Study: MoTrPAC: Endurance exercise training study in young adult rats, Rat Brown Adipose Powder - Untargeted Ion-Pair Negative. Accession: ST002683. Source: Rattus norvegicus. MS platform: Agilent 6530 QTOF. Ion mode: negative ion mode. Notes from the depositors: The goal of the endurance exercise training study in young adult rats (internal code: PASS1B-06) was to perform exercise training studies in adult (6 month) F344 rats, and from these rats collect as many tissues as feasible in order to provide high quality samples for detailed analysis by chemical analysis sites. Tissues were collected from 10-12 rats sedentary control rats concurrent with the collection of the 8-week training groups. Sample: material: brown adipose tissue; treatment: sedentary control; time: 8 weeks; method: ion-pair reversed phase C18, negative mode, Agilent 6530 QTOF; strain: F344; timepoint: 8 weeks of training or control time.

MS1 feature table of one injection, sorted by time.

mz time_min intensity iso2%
1089.992 14.82 2.6e3 -
410.237 14.83 9.0e3 -
323.189 14.83 5.0e3 -
609.257 14.83 4.6e3 -
616.253 14.83 4.4e3 -
920.026 14.83 3.7e3 -
829.296 14.83 2.9e3 -
450.263 14.85 1.4e4 -
580.118 14.85 1.3e4 -
663.294 14.85 9.3e3 -
755.211 14.85 4.9e3 -
592.302 14.85 3.5e3 -
933.429 14.85 3.4e3 -
840.190 14.85 3.4e3 -
674.362 14.85 2.9e3 -
535.241 14.85 2.8e3 -
295.228 14.85 2.8e3 -
471.215 14.85 2.6e3 -
552.332 14.87 1.4e4 9
653.301 14.87 1.4e4 -
868.518 14.87 1.3e4 -
826.470 14.87 9.8e3 21
670.235 14.87 8.6e3 -
976.306 14.87 8.1e3 -
775.277 14.87 7.9e3 -
645.307 14.87 7.7e3 -
407.188 14.87 6.3e3 -
557.384 14.87 5.8e3 -
496.312 14.87 5.0e3 -
848.452 14.87 4.9e3 -
818.501 14.87 4.4e3 -
412.163 14.87 3.6e3 -
669.297 14.87 2.7e3 -
592.251 14.88 1.0e4 -
561.256 14.88 5.1e3 -
1019.609 14.88 3.9e3 -
677.230 14.88 3.8e3 -
762.206 14.88 2.7e3 -
415.354 14.88 2.5e3 -
751.276 14.90 1.1e4 13
836.254 14.90 8.7e3 -
929.494 14.90 6.4e3 -
921.230 14.90 5.5e3 -
1006.209 14.90 4.6e3 -
1014.473 14.90 4.3e3 -
660.350 14.90 3.8e3 -
588.314 14.90 3.0e3 -
646.233 14.90 2.9e3 -
1091.186 14.90 2.6e3 -
802.472 14.90 2.5e3 -
750.073 14.91 7.2e3 -
566.331 14.91 6.1e3 -
835.050 14.91 5.7e3 -
367.217 14.91 4.0e3 -
928.291 14.91 3.4e3 -
665.095 14.93 1.1e4 13
411.166 14.93 1.1e4 -
225.186 14.93 9.8e3 -
651.376 14.93 7.1e3 27
714.297 14.93 6.8e3 -
609.256 14.93 6.5e3 -
972.371 14.93 6.3e3 -
673.358 14.93 6.1e3 -
573.322 14.93 4.8e3 -
303.233 14.93 4.5e3 -
758.336 14.93 4.5e3 -
843.313 14.93 4.2e3 -
594.302 14.93 4.1e3 -
435.211 14.93 3.6e3 -
835.509 14.93 3.4e3 -
694.235 14.93 3.1e3 -
850.468 14.93 2.9e3 -
799.277 14.93 2.8e3 -
506.349 14.93 2.6e3 -
884.255 14.93 2.5e3 -
1013.267 14.93 2.5e3 -
811.515 14.95 1.3e4 15
833.495 14.95 6.9e3 -
205.083 14.95 4.9e3 -
1002.322 14.95 4.7e3 19
892.517 14.95 4.5e3 -
825.233 14.95 4.3e3 -
910.212 14.95 2.8e3 -
1026.320 14.95 2.6e3 -
944.943 14.95 2.6e3 -
482.349 14.96 1.2e4 -
485.324 14.96 7.9e3 -
986.608 14.96 6.7e3 -
740.255 14.96 6.1e3 -
953.493 14.96 5.8e3 -
567.329 14.96 5.0e3 -
971.653 14.96 4.1e3 -
1113.632 14.96 4.1e3 -
422.327 14.96 3.6e3 -
564.350 14.96 3.1e3 -
1038.471 14.96 2.8e3 -
1043.610 14.98 1.4e4 24
775.276 14.98 1.4e4 -
526.294 14.98 1.3e4 -
860.253 14.98 1.2e4 -
1091.648 14.98 1.0e4 26
670.233 14.98 9.4e3 -
684.350 14.98 9.4e3 -
687.324 14.98 9.3e3 -
945.231 14.98 7.4e3 14
1128.588 14.98 6.1e3 -
755.212 14.98 5.5e3 -
528.306 14.98 5.3e3 -
161.093 14.98 4.9e3 -
446.288 14.98 4.6e3 -
1030.209 14.98 3.7e3 -
840.187 14.98 3.6e3 -
854.501 14.98 3.3e3 -
1001.565 14.98 3.1e3 -
588.330 14.98 2.5e3 -
656.267 15.00 9.9e3 -
1114.628 15.00 4.8e3 -
558.291 15.00 3.2e3 -
1052.336 15.01 1.2e4 23
543.306 15.01 1.0e4 -
1019.609 15.01 8.4e3 16
655.420 15.01 8.3e3 17
540.331 15.01 7.7e3 -
948.369 15.01 7.0e3 20
1090.623 15.01 4.6e3 -
1067.647 15.01 4.0e3 -
1104.588 15.01 3.1e3 -
646.233 15.01 3.0e3 -
557.359 15.01 2.6e3 -
660.349 15.03 1.2e4 9
561.255 15.03 7.1e3 -
995.610 15.03 6.8e3 -
533.289 15.03 4.6e3 -
1080.589 15.03 2.5e3 -
1185.629 15.05 1.4e4 22
663.323 15.05 1.3e4 -
758.423 15.05 7.5e3 -
844.515 15.05 5.9e3 -
523.288 15.05 5.7e3 -
1097.677 15.05 5.0e3 -
558.294 15.05 4.9e3 -
504.310 15.05 4.1e3 -
830.502 15.05 3.9e3 -
564.339 15.05 2.7e3 -
921.231 15.06 1.3e4 11
1006.208 15.06 8.3e3 11
858.532 15.06 8.0e3 -
1091.186 15.06 5.5e3 -
271.228 15.06 4.9e3 -
447.215 15.06 4.1e3 -
349.206 15.06 4.0e3 -
1176.162 15.06 3.6e3 -
943.510 15.06 2.8e3 -
1028.621 15.06 2.5e3 -
496.230 15.06 2.5e3 -
603.405 15.08 1.2e4 -
251.202 15.08 9.2e3 -
1050.320 15.08 6.5e3 -
433.237 15.08 3.8e3 -
496.304 15.08 3.5e3 -
608.342 15.08 3.5e3 -
682.284 15.10 1.0e4 -
509.155 15.10 5.3e3 -
568.252 15.10 5.2e3 -
472.304 15.10 5.0e3 -
767.259 15.10 4.5e3 -
852.238 15.10 4.3e3 -
647.320 15.11 1.4e4 -
424.178 15.11 1.2e4 -
307.195 15.11 7.2e3 -
628.361 15.11 5.9e3 -
611.272 15.11 3.4e3 -
631.336 15.13 1.3e4 -
452.278 15.13 1.2e4 -
1076.651 15.13 5.2e3 -
834.532 15.13 5.0e3 -
569.322 15.13 3.4e3 -
1161.628 15.13 2.8e3 -
806.501 15.13 2.7e3 -
897.231 15.15 1.3e4 12
1052.652 15.15 1.3e4 20
982.208 15.15 7.8e3 -
1137.630 15.15 7.6e3 18
639.324 15.15 7.2e3 -
1067.186 15.15 6.1e3 -
636.351 15.15 5.7e3 -
573.422 15.15 5.4e3 -
680.364 15.15 5.0e3 -
1152.163 15.15 4.8e3 -
607.261 15.16 1.0e4 -
401.899 15.16 5.0e3 -
571.854 15.16 4.7e3 -
629.244 15.16 4.6e3 -
574.334 15.16 4.5e3 -
1017.618 15.16 3.6e3 -
714.222 15.16 3.5e3 -
346.241 15.16 2.6e3 -
594.267 15.18 1.3e4 -
381.232 15.18 1.1e4 -
572.304 15.18 7.9e3 -
